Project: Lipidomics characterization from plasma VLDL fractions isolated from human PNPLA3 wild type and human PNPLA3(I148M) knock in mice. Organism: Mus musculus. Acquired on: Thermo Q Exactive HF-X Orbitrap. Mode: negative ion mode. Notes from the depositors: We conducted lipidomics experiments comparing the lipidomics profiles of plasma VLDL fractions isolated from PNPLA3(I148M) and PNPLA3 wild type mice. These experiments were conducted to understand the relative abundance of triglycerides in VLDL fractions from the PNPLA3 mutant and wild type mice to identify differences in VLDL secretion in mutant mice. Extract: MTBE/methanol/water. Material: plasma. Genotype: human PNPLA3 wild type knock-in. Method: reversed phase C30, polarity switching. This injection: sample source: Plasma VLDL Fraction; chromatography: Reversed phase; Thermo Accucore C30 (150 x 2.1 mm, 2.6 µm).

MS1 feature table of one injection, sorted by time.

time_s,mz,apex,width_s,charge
1501,250.1600,9.9e4,23,-
1501,213.0990,9.5e4,13,-
1501,507.8764,9.5e4,8,-
1502,352.8544,2.2e5,9,-
1502,498.7852,2.0e5,8,-
1502,248.7305,1.6e5,44,-
1502,225.8970,1.1e5,52,-
1503,236.9297,1.2e5,6,-
1503,276.1037,1.0e5,12,-
1503,315.1035,1.0e5,22,-
1503,201.1130,6.3e4,17,-
1504,426.4040,1.3e5,8,-
1504,544.9671,1.2e5,62,-
1504,506.8716,1.1e5,9,-
1504,250.9643,1.0e5,12,-
1504,466.9450,9.5e4,8,-
1504,542.8552,9.0e4,11,-
1504,264.9344,7.5e4,9,-
1504,229.9158,7.2e4,5,-
1504,462.3234,6.3e4,5,-
1505,224.9980,1.6e5,9,-
1505,294.0977,1.0e5,8,-
1505,585.5350,9.3e4,16,-
1505,538.5288,7.6e4,9,-
1506,331.1127,1.1e5,5,-
1506,681.6405,1.1e5,18,-
1506,219.0985,7.6e4,7,-
1506,578.8701,7.6e4,13,-
1507,375.1640,1.2e5,7,-
1507,588.8357,1.0e5,17,-
1507,593.5886,9.7e4,9,-
1507,556.8712,8.9e4,21,-
1507,327.0926,8.7e4,8,-
1507,595.5689,8.7e4,11,-
1507,572.8879,8.5e4,11,-
1507,346.8723,7.1e4,7,-
1508,224.9952,1.8e5,27,-
1508,440.4197,1.1e5,12,-
1509,514.9220,1.2e5,8,-
1509,358.0869,1.1e5,11,-
1509,744.5993,7.5e4,8,-
1509,501.4410,7.3e4,10,-
1510,719.5865,1.3e5,25,-
1510,454.4357,1.1e5,48,-
1510,456.8983,1.1e5,10,-
1510,606.8494,1.0e5,10,-
1510,508.8938,1.0e5,30,-
1510,522.9115,8.4e4,6,-
1510,301.5261,8.0e4,5,-
1510,400.1089,6.9e4,5,-
1511,492.8565,1.3e5,10,-
1511,428.1015,1.3e5,15,-
1511,426.9853,1.3e5,35,-
1511,245.9891,9.2e4,7,-
1511,544.9671,8.7e4,10,-
1511,512.4772,7.1e4,4,-
1512,919.9059,1.3e5,11,-
1512,244.1067,1.1e5,38,-
1512,221.1542,1.0e5,10,-
1512,466.9448,7.8e4,7,-
1512,237.0875,7.3e4,4,-
1513,248.9496,2.0e5,12,-
1513,736.5862,1.1e5,8,-
1514,273.1207,1.3e5,21,-
1514,482.4664,1.2e5,20,-
1514,468.4513,1.0e5,12,-
1514,403.1586,7.9e4,8,-
1514,472.9141,7.4e4,12,-
1514,504.8757,7.1e4,6,-
1514,262.0750,1.3e5,17,-
1514,458.8950,1.1e5,11,-
1514,399.9601,9.8e4,14,-
1514,496.4829,8.4e4,11,-
1515,294.1796,1.2e5,12,-
1515,365.1351,8.9e4,7,-
1515,510.4974,8.6e4,5,-
1515,227.1152,8.2e4,24,-
1515,384.0837,8.0e4,8,-
1517,249.0091,1.2e5,4,-
1517,241.0945,1.1e5,10,-
1517,249.2137,1.0e5,5,-
1517,269.1400,1.0e5,30,-
1517,286.1162,9.7e4,17,-
1517,303.1318,7.9e4,18,-
1517,840.9453,7.7e4,6,-
1518,253.0890,1.4e5,37,-
1519,375.0981,1.2e5,8,-
1519,349.8752,1.2e5,11,-
1519,219.1095,1.1e5,8,-
1519,268.9076,1.1e5,7,-
1519,275.1368,9.4e4,9,-
1519,245.1256,8.7e4,5,-
1519,314.1090,8.2e4,18,-
1520,356.1194,2.2e5,7,-
1520,311.0978,1.9e5,7,-
1520,258.1211,1.9e5,9,-
1520,390.8708,1.8e5,11,-
1520,278.1110,1.6e5,17,-
1520,257.1256,1.5e5,12,-
1520,229.1307,1.1e5,6,-
1520,285.9673,1.1e5,4,-
1520,425.1411,1.0e5,11,-
1520,327.0929,9.8e4,11,-
1520,341.1084,7.8e4,13,-
1520,355.1373,7.7e4,11,-
1520,301.5240,6.2e4,9,-
1520,369.1403,6.0e4,4,-
1521,357.1532,2.0e5,10,-
1521,315.1426,1.7e5,8,-
1521,353.9550,1.6e5,24,-
1521,381.1507,1.5e5,9,-
1521,344.1192,1.5e5,7,-
1521,304.1267,1.5e5,7,-
1521,385.1468,1.4e5,7,-
1521,385.9396,1.4e5,13,-
1521,411.2116,1.3e5,5,-
1521,345.1534,1.3e5,6,-
1521,311.1480,1.3e5,4,-
1521,200.9191,1.3e5,29,-
1521,507.8767,1.2e5,9,-
1521,216.1121,1.1e5,7,-
1521,412.8527,9.9e4,5,-
1521,213.0992,9.0e4,11,-
1521,227.9003,8.4e4,5,-
1521,317.1581,8.0e4,5,-
1521,213.0492,7.0e4,5,-
1521,421.9424,7.0e4,8,-
1521,264.9345,2.1e5,5,-
1521,411.1615,2.1e5,6,-
1521,439.8889,2.0e5,7,-
1521,371.1687,2.0e5,7,-
1521,430.9286,1.9e5,7,-
1521,498.9166,1.8e5,6,-
1521,347.1688,1.8e5,6,-
1521,332.9226,1.8e5,6,-
1521,439.1564,1.7e5,7,-
1521,333.1535,1.7e5,7,-
1521,413.1411,1.6e5,5,-
1521,327.1429,1.6e5,7,-
1521,536.8850,1.6e5,6,-
1521,386.1801,1.6e5,5,-
1521,475.8091,1.6e5,6,-
1521,325.1634,1.6e5,4,-
1521,400.9098,1.5e5,7,-
1521,792.8610,1.5e5,4,-
1521,441.1719,1.4e5,5,-
1521,443.2014,1.3e5,6,-
1521,355.1742,1.3e5,7,-
1521,373.1846,1.3e5,7,-
1521,468.8977,1.3e5,7,-
1521,427.2066,1.3e5,6,-
1521,287.1477,1.3e5,9,-
1521,435.8944,1.2e5,9,-
1521,339.1795,1.2e5,5,-
1521,301.1633,1.2e5,5,-
1521,672.8599,1.1e5,4,-
1521,401.1415,1.1e5,8,-
1521,345.1031,1.0e5,5,-
1521,255.1099,1.0e5,9,-
1521,566.9040,9.6e4,5,-
1521,270.1211,9.4e4,11,-
1521,349.1400,8.8e4,7,-
1521,650.8682,8.3e4,7,-
1521,330.1423,8.2e4,4,-
1521,425.1915,8.1e4,5,-
1521,634.8912,8.1e4,4,-
1521,455.2019,8.0e4,4,-
1521,327.1795,7.9e4,4,-
1521,369.1900,7.7e4,4,-
1521,357.1900,6.9e4,7,-
1521,402.8853,6.6e4,9,-
1522,249.0067,2.0e5,6,-
1522,248.9447,2.0e5,16,-
1522,446.9064,1.8e5,9,-
1522,457.2173,1.8e5,5,-
1522,385.1847,1.6e5,6,-
1522,514.8938,1.6e5,7,-
1522,369.1533,1.5e5,8,-
1522,259.1051,1.4e5,11,-
1522,266.9104,1.3e5,17,-
1522,441.2223,1.2e5,4,-
1522,401.1793,1.1e5,3,-
1522,383.1688,1.1e5,7,-
1522,373.1480,1.0e5,5,-
1522,208.0725,1.0e5,18,-
1522,396.8916,9.6e4,5,-
1522,473.2120,9.6e4,4,-
1522,582.8807,9.6e4,6,-
1522,361.1849,9.6e4,9,-
1522,363.0040,9.5e4,5,-
1522,334.8981,8.8e4,9,-
1522,430.9917,8.6e4,4,-
1522,297.1689,8.0e4,9,-
1522,300.1317,7.8e4,13,-
1522,493.8198,7.8e4,5,-
1522,469.1666,7.7e4,5,-
1523,229.9159,2.1e5,11,-
1523,367.9070,1.8e5,11,-
1523,341.1584,1.7e5,11,-
1523,429.1724,1.7e5,9,-
1523,387.1640,1.4e5,11,-
1523,295.0162,1.4e5,11,-
1523,276.9736,1.4e5,5,-
1523,328.9041,1.3e5,7,-
1523,379.1509,1.3e5,12,-
1523,441.1359,1.3e5,7,-
1523,273.0847,1.1e5,11,-
1523,245.0891,1.1e5,8,-
1523,484.1780,1.1e5,5,-
1523,439.2067,1.0e5,5,-
1523,321.1322,9.8e4,10,-
1523,416.1903,9.4e4,4,-
1523,323.1477,8.8e4,5,-
1523,485.2123,8.6e4,5,-
1523,236.1140,8.2e4,4,-
1523,301.1527,7.6e4,7,-
1523,316.1264,7.3e4,7,-
1523,398.1798,7.3e4,6,-
1523,469.2167,7.0e4,4,-
1523,453.2222,6.1e4,3,-
1523,338.1589,5.1e4,4,-
1524,260.9165,1.5e5,11,-
1524,261.9142,1.0e5,3,-
1524,239.9029,5.6e4,6,-
1525,288.9369,1.7e5,6,-
1525,272.9595,1.4e5,8,-
1525,224.9933,1.3e5,6,-
1525,202.9179,1.0e5,11,-
1525,356.9245,6.4e4,6,-
1527,403.0934,1.1e5,8,-
1528,249.0020,1.7e5,11,-
1529,301.8891,1.2e5,14,-
1529,248.7306,8.0e4,11,-
1529,400.1079,5.6e4,13,-
1530,247.9833,1.9e5,11,-
1530,259.9361,1.8e5,11,-
1530,212.9106,1.7e5,13,-
1530,207.8367,1.5e5,4,-
1530,273.0341,8.0e4,8,-
1530,248.8284,5.6e4,16,-
1533,204.9566,1.1e5,61,-
1536,219.8784,1.1e5,13,-
1536,221.8788,7.4e4,14,-
1539,222.8782,1.9e5,4,-
1539,365.8846,1.6e5,5,-
1539,220.8775,1.6e5,12,-
1539,285.9092,1.4e5,4,-
1539,216.8795,1.4e5,7,-
1539,203.0600,1.0e5,31,-
1539,224.8800,8.6e4,10,-
1539,218.8778,6.4e4,18,-
1540,249.0075,9.1e4,7,-
1543,233.1256,1.3e5,21,-
1543,508.8766,7.9e4,25,-
1544,224.9972,6.1e4,22,-
1545,226.9178,5.6e4,19,-
1545,250.9813,1.7e5,4,-
1545,348.8593,1.5e5,6,-
1548,249.0018,9.5e4,14,-
1551,372.9018,2.0e5,23,-
1551,440.8895,1.4e5,33,-
1551,434.8724,7.7e4,21,-
1551,502.8604,7.6e4,18,-
1551,570.8475,7.1e4,16,-
1552,248.9451,7.1e4,11,-
1556,236.9300,2.1e5,4,-
1557,249.0498,1.8e5,5,-
1560,224.9925,6.1e4,29,-
1561,209.9266,2.1e5,5,-
1561,250.9813,2.0e5,4,-
1561,229.9374,1.9e5,5,-
1561,285.9091,1.5e5,7,-
1561,205.8395,1.3e5,4,-
1561,322.8868,9.2e4,5,-
1561,273.0342,7.4e4,13,-
1561,320.8872,7.3e4,5,-
1561,275.8798,7.0e4,6,-
1561,267.9193,5.8e4,6,-
1563,248.9055,1.5e5,15,-
1565,299.9194,1.8e5,5,-
1565,319.8898,5.8e4,15,-
1567,248.9448,7.5e4,7,-
1569,257.9191,5.0e4,16,-
1570,248.8988,2.2e5,9,-
1583,215.8683,1.5e5,6,-
1583,303.9136,9.3e4,4,-
1583,390.8714,9.0e4,5,-
1583,299.9193,6.2e4,6,-
1583,209.9265,5.7e4,5,-
1583,258.8782,5.5e4,29,-
1587,248.8977,1.7e5,6,-
1589,266.9104,5.0e4,54,-
1590,200.9192,2.0e5,64,-
1591,202.9180,1.4e5,73,-
1591,284.9430,5.1e4,69,-
1593,248.9387,6.3e4,5,-
1594,248.9973,8.0e4,12,-
1595,248.9447,9.0e4,9,-
1597,225.8974,1.1e5,4,-
1600,248.9050,1.5e5,7,-
1610,236.9294,1.4e5,11,-
1610,237.9305,8.2e4,5,-
1610,249.0019,8.0e4,8,-
1610,256.8813,7.4e4,36,-
1613,248.9024,2.2e5,19,-
1613,248.9424,8.2e4,24,-
1614,249.0415,1.2e5,6,-
1624,384.9359,5.0e4,28,-
1625,324.8692,5.4e4,70,-
1626,248.9974,8.3e4,13,-
1627,284.9430,5.3e4,23,-
1629,224.9955,7.2e4,87,-
1630,225.8972,6.3e4,14,-
1635,236.9297,9.2e4,34,-
1635,224.9931,6.0e4,8,-
1637,359.9029,5.1e4,22,-
1644,227.7934,5.7e4,52,-
1649,248.9446,9.6e4,6,-
1650,248.9495,8.7e4,14,-
1664,249.0419,2.1e5,15,-
1664,454.8001,5.9e4,13,-
1664,356.8884,5.0e4,16,-
1666,249.0021,1.1e5,34,-
1669,248.8500,1.4e5,5,-
1669,209.9266,1.3e5,6,-
1669,250.9811,1.2e5,4,-
1669,246.8527,1.2e5,4,-
1669,267.9194,1.1e5,6,-
1669,237.9308,1.0e5,8,-
1669,224.9951,8.5e4,41,-
1669,226.9656,7.7e4,14,-
1669,324.8692,7.3e4,8,-
1669,258.8781,6.9e4,13,-
1669,250.8475,6.8e4,14,-
1669,326.8659,6.8e4,83,-
1669,247.9835,6.3e4,11,-
1669,269.9170,5.3e4,31,-
1675,343.9953,6.4e4,18,-
1675,312.9212,5.1e4,19,-
1680,236.9297,9.5e4,6,-
1682,248.9055,1.9e5,8,-
1682,249.0021,1.1e5,7,-
1682,229.0375,5.5e4,13,-
1684,316.9485,6.4e4,10,-
1684,260.9162,6.7e4,14,-
1686,348.8574,5.5e4,7,-
1687,248.9409,1.4e5,51,-
1688,248.7300,6.8e4,59,-
1690,356.8881,5.1e4,7,-
1691,343.9954,5.7e4,9,-
1691,249.9637,5.5e4,8,-
1693,248.9058,1.7e5,5,-
1694,394.8912,6.2e4,50,-
1696,236.9296,1.1e5,21,-
1699,232.9320,5.4e4,16,-
1700,226.9657,6.4e4,33,-
1702,304.9145,5.2e4,28,-
1705,237.9306,5.1e4,21,-
1708,249.0099,8.6e4,12,-
1710,212.9790,6.0e4,17,-
1711,224.9929,8.9e4,53,-
1711,248.7302,6.2e4,9,-
1711,326.9039,5.2e4,10,-
1712,356.8881,5.1e4,22,-
1712,249.2143,5.1e4,27,-
1720,260.9159,5.2e4,12,-
1724,236.9295,9.7e4,33,-
1725,249.0412,1.7e5,14,-
1729,249.9635,5.6e4,34,-
